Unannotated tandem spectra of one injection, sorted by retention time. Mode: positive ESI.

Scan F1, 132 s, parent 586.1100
mz_array: [92.0496, 108.0446, 116.0277, 156.0115, 271.0317, 314.9953]
intensity_array: [30, 118, 32, 811, 999, 30]

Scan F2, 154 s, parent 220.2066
mz_array: [90.9766, 108.0682, 185.0822, 186.0900]
intensity_array: [178, 87, 383, 999]

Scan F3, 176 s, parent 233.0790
mz_array: [98.0682, 107.8852, 157.1955, 179.8340, 233.0786]
intensity_array: [41, 26, 27, 27, 999]

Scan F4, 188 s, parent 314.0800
mz_array: [92.0495, 93.0529, 108.0445, 109.0479, 127.0502, 154.0611, 155.0673, 156.0116, 156.0771, 157.0145, 157.0810, 158.0069, 158.0818, 159.0105, 159.0843, 174.0617, 220.0186, 221.0220, 231.0830, 246.1062, 248.1105, 314.0805]
intensity_array: [22, 12, 172, 171, 9, 22, 12, 33, 360, 37, 341, 264, 45, 212, 10, 24, 40, 39, 37, 185, 22, 999]

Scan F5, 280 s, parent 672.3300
mz_array: [268.0967, 286.1072, 314.1384]
intensity_array: [999, 433, 369]

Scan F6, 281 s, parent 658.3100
mz_array: [268.0968, 286.1072, 314.1384]
intensity_array: [999, 445, 374]

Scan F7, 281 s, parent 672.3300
mz_array: [268.0967, 286.1071, 314.1384]
intensity_array: [999, 415, 376]

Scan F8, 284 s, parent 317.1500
mz_array: [268.0969, 269.1000, 270.1028, 271.1053, 287.1102, 288.1133, 289.1158]
intensity_array: [29, 229, 264, 999, 105, 134, 465]

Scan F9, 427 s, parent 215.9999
mz_array: [87.9771, 90.8795, 173.9891]
intensity_array: [999, 28, 509]

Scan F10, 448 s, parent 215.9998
mz_array: [87.9771, 123.0803, 173.9884]
intensity_array: [999, 44, 611]

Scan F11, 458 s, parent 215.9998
mz_array: [87.9772, 173.9888]
intensity_array: [999, 660]

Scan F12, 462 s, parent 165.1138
mz_array: [83.0606, 107.0604, 123.0917, 124.0870, 125.0711, 147.0915, 148.0870, 165.1118]
intensity_array: [612, 619, 70, 408, 28, 22, 999, 980]

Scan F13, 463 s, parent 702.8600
mz_array: [80.0644, 80.9486, 87.0446, 89.0598, 90.9768, 91.9090, 91.9139, 158.9645, 216.9244, 226.9518, 255.0546, 295.6977, 305.2195, 362.9269, 457.1393]
intensity_array: [37, 40, 43, 108, 429, 60, 56, 456, 50, 999, 45, 46, 50, 190, 51]

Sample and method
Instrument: Q Exactive
This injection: run type: pooled QC
Title: PCL1606-amyloliquefaciens defin
Accession: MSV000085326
